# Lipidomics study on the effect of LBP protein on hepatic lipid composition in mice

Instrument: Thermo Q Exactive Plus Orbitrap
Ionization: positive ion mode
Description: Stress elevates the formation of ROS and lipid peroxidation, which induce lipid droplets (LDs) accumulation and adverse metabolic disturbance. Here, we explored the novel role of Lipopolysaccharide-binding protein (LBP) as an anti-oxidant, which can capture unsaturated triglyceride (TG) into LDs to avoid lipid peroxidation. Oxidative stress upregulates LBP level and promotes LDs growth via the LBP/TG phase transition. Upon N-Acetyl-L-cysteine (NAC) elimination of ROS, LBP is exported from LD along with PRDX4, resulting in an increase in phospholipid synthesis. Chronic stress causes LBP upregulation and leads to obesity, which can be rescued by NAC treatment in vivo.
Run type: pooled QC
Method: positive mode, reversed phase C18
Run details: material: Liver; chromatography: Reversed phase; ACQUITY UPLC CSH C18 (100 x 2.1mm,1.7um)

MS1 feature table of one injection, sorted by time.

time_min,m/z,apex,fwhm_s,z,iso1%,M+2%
14.58,932.7885,4.3e6,19,-,-,-
14.58,301.2315,1.1e6,9,-,-,-
14.58,783.5718,9.8e5,10,-,-,-
14.60,834.7152,5.6e6,7,1,57,-
14.60,956.7863,1.5e6,13,-,-,-
14.60,1438.9710,1.2e6,15,1,102,74
14.60,984.7612,8.4e5,12,1,93,-
14.62,646.6491,6.4e6,5,1,48,-
14.62,866.7738,2.1e6,7,1,50,-
14.62,855.7421,1.8e6,10,-,-,-
14.62,871.7305,9.9e5,14,-,-,-
14.62,894.8024,9.3e5,6,-,-,-
14.64,860.7305,5.7e6,7,1,56,-
14.64,945.6919,5.3e6,7,1,68,26
14.64,972.7685,3.3e6,5,1,60,-
14.64,895.7350,3.0e6,17,-,-,-
14.64,800.6752,2.4e6,26,-,-,-
14.64,896.7687,1.8e6,5,-,-,-
14.64,882.7579,1.8e6,6,1,56,-
14.64,686.6419,1.5e6,7,-,-,-
14.64,961.6666,1.1e6,11,1,71,-
14.64,1045.7233,9.4e5,5,1,103,-
14.66,652.6598,1.5e7,6,1,49,13
14.66,553.4966,4.0e6,6,1,29,-
14.66,793.6300,4.0e6,21,-,-,-
14.66,1016.7681,3.0e6,8,1,60,-
14.66,995.7087,2.8e6,5,1,50,-
14.66,921.7490,2.1e6,7,-,-,-
14.66,1018.7815,1.9e6,7,1,65,-
14.66,674.6419,1.3e6,5,-,-,-
14.66,952.7378,1.1e6,7,1,60,-
14.66,935.6502,1.0e6,8,1,53,-
14.66,987.7806,1.0e6,6,-,-,-
14.66,859.6195,9.3e5,18,1,74,-
14.66,214.1714,8.9e5,5,-,-,-
14.66,920.7368,8.5e5,6,-,-,-
14.68,1464.9876,7.9e6,17,1,87,-
14.68,213.1633,5.6e6,6,1,15,-
14.68,201.1635,4.5e6,6,1,21,-
14.68,843.6475,3.7e6,8,1,64,-
14.68,876.7065,3.0e6,8,1,65,-
14.68,919.6790,2.9e6,7,1,79,-
14.68,227.1789,2.0e6,6,-,-,-
14.68,879.8182,1.9e6,39,-,-,-
14.68,1488.9877,1.7e6,10,1,100,-
14.68,958.7485,1.5e6,7,1,77,-
14.68,622.6490,1.5e6,5,-,-,-
14.68,945.7537,1.5e6,13,-,-,-
14.68,882.7161,1.0e6,11,1,85,-
14.68,986.7762,9.4e5,11,-,-,-
14.68,552.4882,8.4e5,5,-,-,-
14.70,819.6469,9.2e6,7,1,49,16
14.70,767.6145,6.7e6,7,1,57,17
14.70,934.7460,2.8e6,9,1,61,-
14.70,835.6197,1.8e6,6,1,76,-
14.70,1447.9620,1.7e6,13,1,114,-
14.70,783.5868,1.6e6,5,1,65,-
14.70,1467.9980,1.4e6,9,-,-,-
14.70,809.6042,9.5e5,20,-,-,-
14.70,1471.9557,9.1e5,8,-,-,-
14.70,792.5522,8.1e5,25,-,-,-
14.72,832.7004,5.4e6,7,1,50,-
14.72,724.6443,1.8e6,8,1,45,-
14.72,696.6868,8.9e5,5,-,-,-
14.74,1081.3065,1.4e7,7,-,-,-
14.74,1096.3221,6.6e6,6,1,95,60
14.74,1095.3226,5.4e6,6,-,-,-
14.74,846.7537,3.7e6,8,1,68,-
14.74,263.5702,2.3e6,5,-,-,-
14.74,263.8202,2.2e6,5,2,55,-
14.74,264.0698,2.2e6,5,-,-,-
14.74,885.6352,2.0e6,12,1,66,-
14.74,832.7387,2.0e6,9,1,59,-
14.74,263.8289,1.0e6,5,-,-,-
14.74,819.7183,9.5e5,9,-,-,-
14.76,1515.0035,1.4e7,10,1,86,47
14.76,817.7053,7.0e6,24,-,-,-
14.76,869.6616,6.4e6,16,1,56,-
14.76,858.7139,4.0e6,7,1,48,-
14.76,647.5034,3.5e6,14,1,49,-
14.76,948.8009,3.4e6,12,1,76,-
14.76,872.7711,3.4e6,20,1,69,-
14.76,894.7405,3.1e6,10,-,-,-
14.76,850.6905,3.0e6,7,1,69,-
14.76,1497.9766,2.9e6,11,1,94,45
14.76,1519.9571,1.3e6,11,1,70,-
14.76,598.4907,1.3e6,11,-,-,-
14.76,216.1733,1.1e6,9,-,-,-
14.76,946.8375,1.0e6,22,-,-,-
14.78,646.6491,1.0e7,5,1,50,-
14.78,750.6596,5.3e6,7,1,61,22
14.78,794.6356,2.8e6,21,-,-,-
14.78,835.7195,2.3e6,6,-,-,-
14.78,765.7792,2.1e6,6,1,51,-
14.78,686.6413,1.3e6,7,-,-,-
14.78,751.7644,1.3e6,8,-,-,-
14.78,859.7588,1.1e6,10,-,-,-
14.78,519.4398,9.7e5,7,-,-,-
14.80,898.7861,4.9e6,24,1,54,24
14.80,844.7277,3.7e6,22,1,28,-
14.80,884.7724,2.4e6,25,1,63,-
14.80,828.7015,1.1e6,13,1,45,-
14.82,972.7686,4.9e6,6,1,55,-
14.82,777.6782,3.2e6,24,1,58,27
14.82,977.7257,1.1e6,5,-,-,-
14.84,892.7904,4.7e6,18,-,-,-
14.86,895.6777,4.4e6,21,1,61,-
14.86,972.8555,2.8e6,12,1,62,-
14.86,958.8424,1.9e6,11,1,66,-
14.86,821.7016,8.7e5,5,-,-,-
14.88,888.7625,1.6e7,13,1,55,-
14.88,995.7873,1.1e7,6,1,37,-
14.88,971.7085,8.5e6,6,1,61,25
14.88,1050.8478,3.5e6,6,1,78,22
14.88,902.7217,2.4e6,25,1,63,-
14.88,987.6828,2.1e6,5,1,87,35
14.88,1036.8345,1.9e6,7,1,68,-
14.88,810.7168,1.7e6,6,1,54,-
14.88,241.6845,1.6e6,7,-,-,-
14.88,241.9354,1.1e6,5,-,-,-
14.90,942.8083,7.3e6,10,1,65,-
14.90,1021.7242,1.6e6,5,1,73,-
14.90,968.8214,1.3e6,29,-,-,-
14.90,1541.0166,1.2e6,10,1,89,53
14.92,886.7453,8.5e6,7,1,64,-
14.92,1042.7849,8.5e6,6,1,78,65
14.92,924.8003,6.1e6,13,1,57,17
14.92,845.6606,5.7e6,11,1,60,16
14.92,870.7439,4.7e6,17,-,-,-
14.92,998.8729,2.5e6,8,1,66,-
14.92,984.8596,1.6e6,7,1,56,-
14.92,861.6350,1.2e6,15,1,79,-
14.92,578.6222,1.1e6,5,-,-,-
14.92,1070.8127,9.3e5,7,-,-,-
14.94,1414.9719,4.4e6,8,1,92,48
14.94,871.6772,4.3e6,8,1,53,24
14.94,1518.0199,3.6e6,8,-,-,-
14.94,994.8422,1.7e6,7,1,98,36
14.94,980.8259,1.4e6,6,1,56,-
14.94,887.6497,1.4e6,8,1,59,-
14.94,1397.9464,1.4e6,8,1,83,-
14.94,970.8384,1.1e6,11,1,54,-
14.94,955.8095,8.6e5,10,-,-,-
14.96,369.3506,1.2e7,6,1,34,-
14.96,1491.0031,1.2e7,8,1,96,41
14.96,990.7532,8.6e6,4,1,75,-
14.96,950.8155,5.7e6,11,-,-,-
14.96,836.7320,4.5e6,7,1,41,19
14.96,680.5972,4.3e6,6,1,45,-
14.96,941.7952,3.2e6,25,-,-,-
14.96,974.8164,3.2e6,12,1,78,-
14.96,635.5399,3.1e6,6,-,-,-
14.96,623.5034,2.9e6,9,1,41,-
14.96,249.1843,2.6e6,4,-,-,-
14.96,1474.9745,2.2e6,17,-,-,-
14.96,722.6427,2.2e6,4,-,-,-
14.96,960.8047,1.8e6,7,1,96,-
14.96,736.6601,1.7e6,4,-,-,-
14.96,921.7530,1.6e6,11,-,-,-
14.96,858.7578,1.6e6,20,-,-,-
14.96,911.6508,1.3e6,19,-,-,-
14.96,222.6770,1.2e6,12,-,-,-
14.96,958.7863,1.1e6,6,-,-,-
14.96,652.5656,8.5e5,4,-,-,-
14.98,573.4864,1.1e7,7,1,36,-
14.98,1000.8324,6.7e6,8,1,62,19
14.98,921.6920,5.7e6,13,1,73,26
14.98,986.8185,5.0e6,7,1,70,-
14.98,937.8067,2.8e6,9,-,-,-
14.98,229.1806,2.7e6,8,2,21,-
14.98,972.7717,2.7e6,4,1,50,-
14.98,1445.9386,2.5e6,6,1,104,-
14.98,937.6671,1.9e6,7,1,74,43
14.98,229.4314,1.7e6,8,-,-,-
14.98,1024.8296,1.5e6,5,1,46,-
14.98,571.4707,1.2e6,11,-,-,-
14.98,229.4384,1.1e6,12,-,-,-
14.98,1010.8167,9.4e5,10,1,73,-
14.98,957.7622,9.2e5,19,-,-,-
15.00,1423.9611,9.2e6,7,1,97,44
15.00,826.6905,8.4e6,6,1,61,-
15.00,229.1878,1.5e6,8,-,-,-
15.00,945.6897,1.4e6,6,-,-,-
15.00,973.8071,9.0e5,6,-,-,-
15.02,884.7297,5.2e6,23,1,80,-
15.02,893.7946,2.4e6,22,-,-,-
15.02,952.8256,1.4e6,7,-,-,-
15.02,636.5546,9.9e5,13,-,-,-
15.04,776.6750,5.5e6,24,-,-,-
15.04,862.7458,5.1e6,20,1,57,-
15.04,934.7472,4.8e6,6,1,54,-
15.04,961.7637,1.7e6,7,-,-,-
15.04,783.5716,1.3e6,33,-,-,-
15.06,908.7899,3.3e6,11,1,63,87
15.06,636.6649,2.6e6,5,-,-,-
15.06,712.6439,2.2e6,8,1,53,-
15.06,840.7986,1.0e6,12,-,-,-
15.08,936.7586,9.0e6,7,1,63,-
15.08,1471.9502,7.1e6,13,1,87,-
15.08,998.8146,2.5e6,12,1,52,-
